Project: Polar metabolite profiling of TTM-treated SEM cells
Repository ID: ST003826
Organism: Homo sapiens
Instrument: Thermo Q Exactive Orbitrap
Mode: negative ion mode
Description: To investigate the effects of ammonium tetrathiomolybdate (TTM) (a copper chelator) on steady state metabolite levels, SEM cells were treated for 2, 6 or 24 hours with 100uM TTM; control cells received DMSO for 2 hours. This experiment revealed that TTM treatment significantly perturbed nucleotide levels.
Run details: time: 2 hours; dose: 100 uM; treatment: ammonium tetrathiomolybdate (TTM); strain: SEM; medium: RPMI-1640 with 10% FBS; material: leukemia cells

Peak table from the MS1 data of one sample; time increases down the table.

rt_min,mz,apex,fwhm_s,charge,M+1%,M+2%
6.52,154.996,6.4e5,7,-,-,-
6.52,129.092,5.9e5,13,-,-,-
6.52,153.993,5.8e5,8,-,-,-
6.52,302.059,4.8e5,15,-,-,-
6.52,108.004,3.3e5,10,-,-,-
6.54,659.014,1.9e6,8,1,28,-
6.54,537.008,1.8e6,12,-,-,-
6.54,316.039,7.6e5,23,-,-,-
6.54,761.969,7.6e5,17,-,-,-
6.54,728.992,4.7e5,9,-,-,-
6.54,319.003,4.3e5,16,-,-,-
6.54,166.051,4.2e5,8,-,-,-
6.54,123.008,3.6e5,47,-,-,-
6.56,215.056,1.7e6,13,-,-,-
6.56,127.003,9.0e5,42,-,-,-
6.56,83.014,5.6e5,12,-,-,-
6.56,206.067,5.1e5,23,-,-,-
6.56,332.062,4.8e5,9,-,-,-
6.56,224.056,4.2e5,22,-,-,-
6.56,269.077,4.0e5,9,-,-,-
6.56,169.014,3.6e5,45,-,-,-
6.56,378.970,3.1e5,29,-,-,-
6.57,165.996,2.2e6,12,-,-,-
6.57,313.056,1.7e6,12,-,-,-
6.57,155.010,1.6e6,14,-,-,-
6.57,273.061,1.6e6,12,-,-,-
6.57,245.030,1.1e6,24,-,-,-
6.57,539.006,7.4e5,6,-,-,-
6.57,333.046,6.5e5,15,-,-,-
6.57,73.029,6.4e5,19,-,-,-
6.57,242.066,6.3e5,23,-,-,-
6.57,315.072,6.1e5,22,-,-,-
6.57,154.996,5.7e5,18,-,-,-
6.57,389.053,5.6e5,29,-,-,-
6.57,386.973,5.3e5,8,-,-,-
6.57,378.072,5.2e5,10,-,-,-
6.57,144.030,5.1e5,7,-,-,-
6.57,276.072,4.8e5,44,-,-,-
6.57,199.170,4.6e5,12,-,-,-
6.57,122.024,4.6e5,42,-,-,-
6.57,175.061,4.5e5,7,-,-,-
6.57,368.981,3.8e5,8,-,-,-
6.57,268.046,3.8e5,6,-,-,-
6.57,202.043,3.6e5,8,-,-,-
6.57,285.025,3.6e5,13,-,-,-
6.57,464.071,3.6e5,8,-,-,-
6.57,91.249,3.0e5,5,-,-,-
6.57,521.095,2.8e5,7,-,-,-
6.59,230.010,3.0e6,10,1,15,8
6.59,120.999,2.6e6,10,-,-,-
6.59,101.024,2.5e6,24,-,-,-
6.59,219.051,2.2e6,17,1,15,-
6.59,205.035,1.7e6,44,-,-,-
6.59,337.066,1.5e6,22,-,-,-
6.59,241.020,1.4e6,10,-,-,-
6.59,259.045,1.3e6,44,-,-,-
6.59,150.002,1.2e6,13,-,-,-
6.59,364.056,8.4e5,7,-,-,-
6.59,782.947,7.8e5,8,-,-,-
6.59,167.004,7.5e5,16,-,-,-
6.59,257.030,7.0e5,9,-,-,-
6.59,507.079,6.9e5,9,-,-,-
6.59,270.061,6.1e5,15,-,-,-
6.59,116.035,5.3e5,21,-,-,-
6.59,403.068,5.3e5,14,-,-,-
6.59,141.030,5.3e5,13,-,-,-
6.59,292.010,4.9e5,7,-,-,-
6.59,176.056,4.8e5,51,-,-,-
6.59,255.062,4.6e5,8,-,-,-
6.59,257.066,4.3e5,7,-,-,-
6.59,212.056,3.9e5,49,-,-,-
6.59,284.077,3.8e5,8,-,-,-
6.59,401.072,3.8e5,17,-,-,-
6.59,114.019,3.5e5,21,-,-,-
6.59,275.076,3.0e5,8,-,-,-
6.59,607.095,3.0e5,8,-,-,-
6.61,146.046,3.8e6,9,-,-,-
6.61,465.068,2.2e6,9,-,-,-
6.61,108.045,1.9e6,8,-,-,-
6.61,391.069,1.7e6,12,-,-,-
6.61,379.068,1.4e6,13,-,-,-
6.61,320.067,1.2e6,7,-,-,-
6.61,228.051,1.1e6,24,-,-,-
6.61,421.079,1.1e6,12,-,-,-
6.61,305.068,7.0e5,15,-,-,-
6.61,183.041,6.3e5,10,-,-,-
6.61,316.067,6.0e5,22,-,-,-
6.61,390.074,5.5e5,14,-,-,-
6.61,451.090,5.3e5,20,-,-,-
6.61,157.050,4.4e5,14,-,-,-
6.61,192.023,4.0e5,12,-,-,-
6.61,170.046,3.9e5,27,-,-,-
6.61,173.045,3.7e5,39,-,-,-
6.61,420.082,3.3e5,7,-,-,-
6.61,330.083,3.2e5,7,-,-,-
6.61,425.988,3.2e5,6,-,-,-
6.61,143.071,3.1e5,25,-,-,-
6.61,347.078,2.7e5,6,-,-,-
6.63,365.052,2.8e6,8,-,-,-
6.63,247.062,2.7e6,7,-,-,-
